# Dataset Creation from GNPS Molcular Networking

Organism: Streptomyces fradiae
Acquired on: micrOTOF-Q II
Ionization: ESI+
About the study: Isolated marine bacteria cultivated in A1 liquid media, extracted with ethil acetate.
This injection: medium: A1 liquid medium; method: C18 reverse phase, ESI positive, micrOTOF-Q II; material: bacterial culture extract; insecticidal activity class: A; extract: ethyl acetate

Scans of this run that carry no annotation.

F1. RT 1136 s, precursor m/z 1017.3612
STRONG [above 25% of base peak]: 362.091 / 376.105 / 509.181 / 510.185. WEAK [below 25%]: 116.069 / 363.097 / 364.105 / 377.109 / 408.134 / 409.137 / 410.145 / 418.111 / 419.124 / 450.138 / 451.146 / 511.189 / 512.180 / 527.196 / 528.186 / 550.209 / 599.218 / 629.444.

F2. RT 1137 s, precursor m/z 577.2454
STRONG [above 25% of base peak]: 351.147 / 577.245. WEAK [below 25%]: 266.137 / 268.102 / 269.112 / 306.126 / 310.105 / 311.104 / 319.123 / 320.126 / 333.130 / 334.142 / 336.109 / 347.097 / 348.111 / 349.106 / 350.135 / 352.151 / 353.156 / 361.122 / 362.131 / 363.136 / 364.139 / 365.142 / 373.249 / 386.114 / 393.156 / 394.152 / 395.153 / 404.140 / 405.134 / 405.262 / 436.164 / 448.173 / 574.363 / 575.355.

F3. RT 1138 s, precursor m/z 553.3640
STRONG [above 25% of base peak]: 553.359. WEAK [below 25%]: 270.159 / 297.156 / 306.110 / 308.146 / 311.174 / 323.106 / 325.076 / 334.104 / 348.107 / 350.120 / 351.183 / 353.219 / 362.092 / 363.099 / 365.121 / 366.151 / 377.109 / 391.195 / 408.139 / 419.122 / 421.221 / 426.261 / 427.256 / 428.263 / 436.167 / 441.251 / 451.142 / 494.162 / 510.177 / 511.185 / 519.347 / 536.192 / 538.310 / 550.418 / 551.338.

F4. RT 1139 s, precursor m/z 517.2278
STRONG [above 25% of base peak]: 270.077 / 288.094 / 314.126 / 315.131 / 342.123 / 497.368 / 498.360 / 499.365 / 515.370. WEAK [below 25%]: 95.080 / 106.066 / 111.101 / 144.078 / 155.093 / 287.168 / 301.094 / 303.189 / 307.107 / 307.230 / 327.186 / 344.066 / 346.179 / 372.116 / 381.140 / 387.314 / 455.340 / 473.215 / 474.134 / 481.386 / 482.358 / 485.335 / 500.319 / 501.320 / 502.150 / 514.384 / 515.184.

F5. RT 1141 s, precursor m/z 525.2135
STRONG [above 25% of base peak]: 336.112 / 362.091 / 369.310 / 509.181. WEAK [below 25%]: 268.090 / 282.093 / 292.107 / 307.123 / 312.105 / 324.099 / 333.107 / 334.102 / 335.104 / 337.120 / 338.141 / 348.114 / 349.118 / 350.126 / 363.098 / 365.128 / 366.137 / 370.315 / 376.105 / 377.129 / 391.151 / 408.128 / 409.136 / 418.114 / 419.128 / 433.167 / 450.146 / 451.145 / 465.193 / 466.192 / 491.423 / 510.185.

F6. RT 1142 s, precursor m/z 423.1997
STRONG [above 25% of base peak]: 280.144 / 308.136. WEAK [below 25%]: 105.067 / 106.069 / 107.069 / 108.086 / 118.068 / 119.096 / 135.111 / 146.066 / 281.146 / 309.153 / 310.164 / 312.224 / 323.154 / 325.209 / 327.228 / 331.234 / 335.222 / 344.246 / 351.232 / 353.251 / 355.287 / 357.240 / 361.243 / 367.090 / 369.257 / 371.261 / 373.293 / 375.193 / 385.259 / 386.281 / 387.250 / 389.290 / 391.275 / 421.326.

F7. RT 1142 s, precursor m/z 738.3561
STRONG [above 25% of base peak]: 312.116 / 317.264 / 321.229 / 327.141 / 330.296 / 338.127 / 341.162 / 345.161 / 348.122 / 350.132 / 351.138 / 352.273 / 356.090 / 359.170 / 363.141 / 364.171 / 395.156 / 397.293 / 403.289 / 425.212 / 429.166 / 431.199 / 445.208 / 449.195 / 453.160 / 463.214 / 465.193 / 467.195 / 531.235 / 635.291 / 636.295 / 721.322 / 722.314 / 731.324 / 736.466 / 738.357.

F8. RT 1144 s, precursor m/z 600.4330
STRONG [above 25% of base peak]: 105.071 / 115.075 / 130.065 / 319.119 / 324.108 / 336.115 / 359.221 / 362.115 / 364.101 / 366.113 / 369.256 / 404.138 / 421.175 / 434.188 / 582.309 / 583.250 / 583.418 / 584.235 / 597.398 / 598.264 / 600.434. WEAK [below 25%]: 106.069 / 270.124 / 292.085 / 305.104 / 333.133 / 337.111 / 347.109 / 352.146 / 395.264 / 420.231 / 464.264 / 545.322 / 547.326 / 581.426 / 585.473.

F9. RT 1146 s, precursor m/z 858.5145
STRONG [above 25% of base peak]: 343.219 / 358.211 / 359.214 / 369.173 / 370.199 / 371.211 / 386.211 / 387.213 / 452.162 / 453.164 / 469.284 / 470.296 / 471.273 / 500.291 / 533.282 / 534.279 / 858.513. WEAK [below 25%]: 130.081 / 297.198 / 313.204 / 317.204 / 331.194 / 341.209 / 342.208 / 356.079 / 364.098 / 441.255 / 442.126 / 496.257 / 497.148 / 499.272 / 553.278 / 644.835 / 651.434 / 725.453 / 842.470.

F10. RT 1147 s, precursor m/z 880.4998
STRONG [above 25% of base peak]: 281.151 / 301.124 / 306.032 / 320.250 / 322.118 / 348.115 / 381.134 / 394.153 / 413.129 / 416.265 / 431.155 / 433.211 / 447.331 / 452.159 / 453.156 / 455.376 / 464.110 / 469.238 / 471.274 / 479.296 / 515.361 / 517.219 / 522.216 / 548.197 / 587.185 / 610.327 / 610.454 / 615.440 / 628.569 / 635.424 / 641.358 / 717.420 / 792.661 / 853.496 / 854.489 / 865.540.

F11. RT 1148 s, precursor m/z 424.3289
STRONG [above 25% of base peak]: 95.080 / 105.067 / 107.088 / 109.128 / 115.070 / 117.076 / 119.083 / 133.101 / 157.116 / 268.142 / 280.138 / 282.109 / 288.200 / 295.123 / 335.275 / 353.286 / 355.265 / 370.247 / 371.271 / 372.287 / 373.274 / 374.264 / 381.151 / 406.283 / 407.291. WEAK [below 25%]: 96.084 / 99.090 / 101.092 / 259.134 / 266.056 / 277.229 / 296.154 / 350.149 / 351.149 / 379.357 / 408.295.

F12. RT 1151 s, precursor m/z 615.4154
STRONG [above 25% of base peak]: 615.411. WEAK [below 25%]: 117.089 / 291.216 / 293.102 / 321.104 / 349.261 / 364.104 / 409.157 / 452.154 / 453.179 / 594.428 / 599.440 / 612.211 / 612.408 / 613.078 / 613.447.

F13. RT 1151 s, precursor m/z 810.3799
STRONG [above 25% of base peak]: 327.140 / 345.154 / 346.161 / 363.162 / 431.191 / 432.195 / 449.197 / 517.228 / 518.232 / 603.263 / 708.315 / 794.342 / 810.376. WEAK [below 25%]: 155.074 / 259.108 / 361.232 / 364.170 / 367.136 / 413.177 / 450.198 / 452.160 / 453.170 / 499.216 / 519.234 / 535.243 / 604.266 / 615.401 / 621.281 / 622.292 / 689.293 / 690.298 / 707.306 / 709.312 / 776.324 / 793.346 / 795.342.

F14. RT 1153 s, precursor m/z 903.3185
STRONG [above 25% of base peak]: 452.160 / 453.163 / 454.165. WEAK [below 25%]: 321.099 / 322.099 / 364.108 / 365.109 / 366.115 / 367.122 / 409.154 / 410.158 / 411.145 / 455.170.

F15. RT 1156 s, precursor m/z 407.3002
STRONG [above 25% of base peak]: 99.046 / 109.069 / 116.056 / 117.077 / 120.036 / 123.079 / 133.073 / 202.102 / 251.047 / 255.163 / 257.124 / 260.079 / 265.078 / 267.174 / 271.171 / 273.156 / 278.228 / 284.064 / 289.205 / 299.181 / 325.250 / 341.255 / 343.119 / 346.157 / 347.150 / 353.243 / 358.257 / 364.192 / 373.276 / 374.213 / 378.248 / 387.238 / 389.229 / 404.926 / 405.152 / 405.249.

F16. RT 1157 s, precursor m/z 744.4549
STRONG [above 25% of base peak]: 105.067 / 452.156 / 727.434 / 744.454. WEAK [below 25%]: 106.076 / 278.083 / 296.049 / 307.191 / 314.183 / 321.095 / 333.115 / 341.129 / 355.223 / 364.112 / 365.105 / 394.148 / 453.153 / 454.165 / 468.224 / 503.315 / 541.458 / 542.473 / 543.467 / 544.480 / 593.415 / 594.451 / 607.219 / 724.480 / 725.401 / 726.394 / 728.272 / 728.417 / 741.268 / 741.454 / 742.301 / 742.450.

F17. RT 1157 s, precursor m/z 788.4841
STRONG [above 25% of base peak]: 105.067 / 348.108 / 364.115 / 409.145 / 452.160. WEAK [below 25%]: 133.088 / 254.090 / 278.107 / 293.113 / 295.105 / 307.201 / 338.156 / 339.089 / 350.121 / 365.120 / 402.129 / 411.242 / 416.341 / 436.193 / 451.154 / 453.164 / 454.150 / 466.211 / 467.203 / 468.203 / 475.129 / 478.359 / 535.325 / 547.355 / 585.482 / 594.434 / 637.236 / 723.409 / 756.239 / 773.501 / 774.298.

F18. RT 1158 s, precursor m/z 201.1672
STRONG [above 25% of base peak]: 91.050 / 105.068 / 115.053 / 116.062 / 117.067 / 118.070 / 128.066 / 129.070 / 131.089 / 145.101. WEAK [below 25%]: 89.039 / 92.053 / 95.084 / 97.032 / 98.004 / 103.051 / 106.083 / 107.085 / 108.116 / 109.093 / 119.084 / 121.089 / 122.074 / 126.042 / 127.054 / 130.077 / 132.992 / 141.074 / 142.070 / 143.096 / 147.106 / 155.070 / 157.093 / 159.115 / 172.130 / 174.110.

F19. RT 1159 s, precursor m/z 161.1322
STRONG [above 25% of base peak]: 105.066 / 133.097. WEAK [below 25%]: 94.861 / 103.986 / 104.057 / 104.955 / 114.913 / 114.993 / 117.066 / 119.071 / 120.053.

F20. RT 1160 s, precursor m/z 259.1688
STRONG [above 25% of base peak]: 89.029 / 91.050 / 105.066 / 107.078 / 109.102 / 115.054 / 116.050 / 119.085 / 121.069 / 124.042 / 128.063 / 130.061 / 155.100. WEAK [below 25%]: 92.007 / 92.896 / 117.066 / 134.100 / 249.060.

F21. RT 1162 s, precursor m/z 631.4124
STRONG [above 25% of base peak]: 631.407. WEAK [below 25%]: 101.054 / 102.092 / 252.180 / 263.091 / 265.077 / 288.116 / 325.123 / 338.125 / 340.064 / 347.123 / 347.255 / 348.106 / 362.127 / 373.221 / 376.133 / 379.272 / 381.218 / 394.282 / 396.181 / 407.204 / 424.223 / 467.206 / 472.366 / 544.211 / 592.413 / 595.371 / 611.438 / 612.181 / 612.442 / 613.195 / 613.450 / 615.436 / 628.201 / 629.268 / 629.445.

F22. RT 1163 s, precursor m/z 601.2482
STRONG [above 25% of base peak]: 348.114 / 349.117 / 362.129 / 436.167. WEAK [below 25%]: 105.069 / 106.075 / 109.059 / 264.132 / 268.093 / 282.103 / 290.138 / 306.113 / 307.122 / 318.109 / 319.118 / 320.127 / 321.117 / 335.103 / 338.122 / 347.279 / 350.128 / 351.152 / 353.134 / 353.221 / 363.124 / 364.124 / 365.168 / 394.157 / 395.167 / 396.191 / 404.137 / 424.140 / 437.163 / 549.306 / 599.318 / 599.451.

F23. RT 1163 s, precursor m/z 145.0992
STRONG [above 25% of base peak]: 113.029 / 126.029. WEAK [below 25%]: 91.048 / 98.097 / 100.021 / 104.053 / 112.017 / 114.025 / 114.107 / 115.025 / 128.089.

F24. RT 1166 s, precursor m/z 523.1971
STRONG [above 25% of base peak]: 362.092 / 363.098 / 376.108 / 408.135. WEAK [below 25%]: 98.056 / 105.064 / 107.079 / 110.060 / 270.064 / 282.082 / 283.185 / 288.079 / 289.112 / 294.120 / 305.102 / 306.124 / 321.106 / 324.079 / 333.101 / 334.103 / 341.154 / 348.116 / 353.247 / 364.098 / 365.123 / 368.092 / 369.115 / 377.108 / 378.123 / 394.139 / 409.140 / 418.117 / 419.119 / 450.156 / 520.168 / 521.305.

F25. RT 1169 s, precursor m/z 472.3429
STRONG [above 25% of base peak]: 436.311 / 454.331 / 455.329 / 472.343. WEAK [below 25%]: 95.081 / 103.053 / 105.068 / 106.069 / 107.083 / 110.055 / 119.082 / 133.113 / 143.074 / 269.114 / 293.202 / 296.090 / 297.124 / 312.102 / 316.097 / 317.226 / 333.220 / 335.237 / 353.258 / 371.246 / 396.127 / 418.301 / 419.310 / 422.204 / 427.322 / 435.287 / 437.315 / 438.314 / 453.312 / 456.177 / 456.309 / 470.253.

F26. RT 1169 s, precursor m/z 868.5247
STRONG [above 25% of base peak]: 119.083 / 415.210 / 416.220 / 417.226 / 432.235 / 433.237 / 434.256. WEAK [below 25%]: 118.061 / 123.041 / 129.055 / 131.078 / 286.112 / 301.232 / 305.229 / 309.117 / 355.260 / 367.169 / 385.256 / 389.136 / 395.154 / 413.304 / 434.130 / 435.223 / 436.167 / 437.192 / 452.142 / 454.310 / 455.340 / 456.290 / 481.257 / 507.195 / 517.254 / 559.321 / 599.308 / 615.422 / 644.765.

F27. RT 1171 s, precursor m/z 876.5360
STRONG [above 25% of base peak]: 97.066 / 104.050 / 109.103 / 110.114 / 119.120 / 271.228 / 309.880 / 327.113 / 327.253 / 345.131 / 360.142 / 378.147 / 394.159 / 404.342 / 415.226 / 420.241 / 436.275 / 443.213 / 445.252 / 457.361 / 459.280 / 466.175 / 487.378 / 489.300 / 502.174 / 505.091 / 585.254 / 592.265 / 606.352 / 621.503 / 627.445 / 669.780 / 718.222 / 795.096 / 860.535 / 862.521.

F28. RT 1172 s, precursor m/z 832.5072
STRONG [above 25% of base peak]: 105.068 / 816.465 / 832.499. WEAK [below 25%]: 104.050 / 121.061 / 185.095 / 271.231 / 300.061 / 323.115 / 327.206 / 339.237 / 348.105 / 360.111 / 360.227 / 361.140 / 363.120 / 397.233 / 399.255 / 405.271 / 418.144 / 420.218 / 428.222 / 453.163 / 454.328 / 459.259 / 468.072 / 477.268 / 494.312 / 511.414 / 561.296 / 584.038 / 772.478 / 795.162 / 815.487 / 817.495 / 818.521.

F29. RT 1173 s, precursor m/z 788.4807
STRONG [above 25% of base peak]: 105.068 / 788.473. WEAK [below 25%]: 103.061 / 106.079 / 119.050 / 121.065 / 122.078 / 133.094 / 269.159 / 309.195 / 313.187 / 338.118 / 339.154 / 355.205 / 357.214 / 360.129 / 362.130 / 401.238 / 413.274 / 433.258 / 436.165 / 454.328 / 467.221 / 473.282 / 474.157 / 485.281 / 489.277 / 533.321 / 577.326 / 595.314 / 667.360 / 668.409 / 771.455 / 772.460 / 773.455 / 774.476.

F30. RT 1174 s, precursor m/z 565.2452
STRONG [above 25% of base peak]: 319.121 / 338.134 / 348.113 / 351.147 / 362.126 / 394.151 / 404.136 / 405.141 / 436.159 / 565.241. WEAK [below 25%]: 144.062 / 268.093 / 269.104 / 282.100 / 306.118 / 307.112 / 308.110 / 310.091 / 311.114 / 312.108 / 320.127 / 321.129 / 333.145 / 336.108 / 349.119 / 350.117 / 352.154 / 361.119 / 363.125 / 365.113 / 376.105 / 382.157 / 395.160 / 437.172 / 477.199 / 563.250.

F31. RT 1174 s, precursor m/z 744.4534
STRONG [above 25% of base peak]: 727.427 / 744.450. WEAK [below 25%]: 103.054 / 105.068 / 119.075 / 121.064 / 122.062 / 269.152 / 270.159 / 309.203 / 313.190 / 327.202 / 357.157 / 376.106 / 382.120 / 394.148 / 397.220 / 401.225 / 437.218 / 441.245 / 445.258 / 446.258 / 467.216 / 533.296 / 543.467 / 544.465 / 605.485 / 621.346 / 623.358 / 624.365 / 683.414 / 725.251 / 728.431 / 729.413 / 741.340 / 742.468.

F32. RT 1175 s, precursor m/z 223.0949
STRONG [above 25% of base peak]: 113.035 / 115.052 / 140.048. WEAK [below 25%]: 91.049 / 96.037 / 98.093 / 105.063 / 109.099 / 110.109 / 116.005 / 116.052 / 128.056 / 134.048 / 137.931 / 139.046 / 141.056 / 154.076 / 155.061 / 159.059 / 167.059 / 168.064.

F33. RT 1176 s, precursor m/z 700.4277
STRONG [above 25% of base peak]: 105.067 / 683.396 / 684.401 / 700.426. WEAK [below 25%]: 91.054 / 102.086 / 103.056 / 106.069 / 121.064 / 133.091 / 269.152 / 309.191 / 313.176 / 338.130 / 341.192 / 348.112 / 362.118 / 394.142 / 397.255 / 401.232 / 445.246 / 446.255 / 481.445 / 482.427 / 489.273 / 499.453 / 534.297 / 551.301 / 579.331 / 580.334 / 595.350 / 682.370 / 685.413 / 692.239 / 697.491 / 698.445.

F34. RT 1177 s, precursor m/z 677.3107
STRONG [above 25% of base peak]: 348.112 / 349.115 / 436.166. WEAK [below 25%]: 130.085 / 278.151 / 279.150 / 295.127 / 298.171 / 299.172 / 319.120 / 320.123 / 338.123 / 340.185 / 341.181 / 349.234 / 350.118 / 351.145 / 361.124 / 362.126 / 363.143 / 364.115 / 366.196 / 393.171 / 394.155 / 395.159 / 404.136 / 437.166 / 467.204 / 468.202 / 504.194 / 564.261 / 565.262 / 592.257 / 593.258 / 674.447 / 675.446.

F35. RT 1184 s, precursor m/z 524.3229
STRONG [above 25% of base peak]: 105.068 / 369.311 / 403.223 / 506.178 / 507.185 / 507.295. WEAK [below 25%]: 95.050 / 103.044 / 119.088 / 121.062 / 258.132 / 269.156 / 287.200 / 289.147 / 297.159 / 306.116 / 315.183 / 324.091 / 343.111 / 348.105 / 359.192 / 362.102 / 367.327 / 377.114 / 392.122 / 403.109 / 409.322 / 430.660 / 489.369 / 491.313 / 505.403 / 508.292 / 509.343 / 521.406 / 522.185 / 522.317.

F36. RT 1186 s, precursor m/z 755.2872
STRONG [above 25% of base peak]: 342.143 / 362.095 / 363.094 / 481.184. WEAK [below 25%]: 111.048 / 130.083 / 306.143 / 333.102 / 336.117 / 343.143 / 350.138 / 361.241 / 364.138 / 365.130 / 376.103 / 377.110 / 394.154 / 397.311 / 408.133 / 430.197 / 431.199 / 450.144 / 451.137 / 452.132 / 467.206 / 482.188 / 506.242 / 507.245 / 559.201 / 642.238 / 670.236 / 671.246 / 699.442 / 752.496 / 753.456 / 755.286.

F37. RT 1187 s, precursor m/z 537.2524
STRONG [above 25% of base peak]: 348.113 / 349.116 / 351.147 / 362.133 / 436.165 / 537.250. WEAK [below 25%]: 102.086 / 105.068 / 107.089 / 120.094 / 268.103 / 269.099 / 282.090 / 293.115 / 295.119 / 296.137 / 306.115 / 310.092 / 319.119 / 320.114 / 321.126 / 338.122 / 350.115 / 352.149 / 361.114 / 383.339 / 394.151 / 395.152 / 404.142 / 405.148 / 437.181 / 459.338 / 464.290 / 520.308 / 534.269 / 535.343.

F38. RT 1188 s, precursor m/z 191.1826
STRONG [above 25% of base peak]: 91.051 / 103.045 / 105.063 / 107.090 / 119.062. WEAK [below 25%]: 94.069 / 104.031 / 108.903 / 115.047 / 119.853 / 120.033 / 120.128 / 121.097 / 130.063.

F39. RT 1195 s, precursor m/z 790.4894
STRONG [above 25% of base peak]: 790.481. WEAK [below 25%]: 126.089 / 165.175 / 277.148 / 280.125 / 290.185 / 295.121 / 301.151 / 318.187 / 319.174 / 320.173 / 326.157 / 335.216 / 338.137 / 358.260 / 386.258 / 393.265 / 394.155 / 399.052 / 417.236 / 431.264 / 437.166 / 465.250 / 467.214 / 468.182 / 470.327 / 483.160 / 485.316 / 494.150 / 498.240 / 501.260 / 581.322 / 615.431 / 637.393 / 759.426 / 762.503.

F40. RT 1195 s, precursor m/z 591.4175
STRONG [above 25% of base peak]: 591.413. WEAK [below 25%]: 86.095 / 105.080 / 137.075 / 256.180 / 279.160 / 301.186 / 333.360 / 335.231 / 339.084 / 347.250 / 365.127 / 377.877 / 379.269 / 383.114 / 416.943 / 417.229 / 419.207 / 420.212 / 437.304 / 454.260 / 455.335 / 467.188 / 468.175 / 494.279 / 504.146 / 533.162 / 553.366 / 554.381 / 571.392 / 572.396 / 573.387 / 577.377 / 588.390 / 589.225 / 589.466.
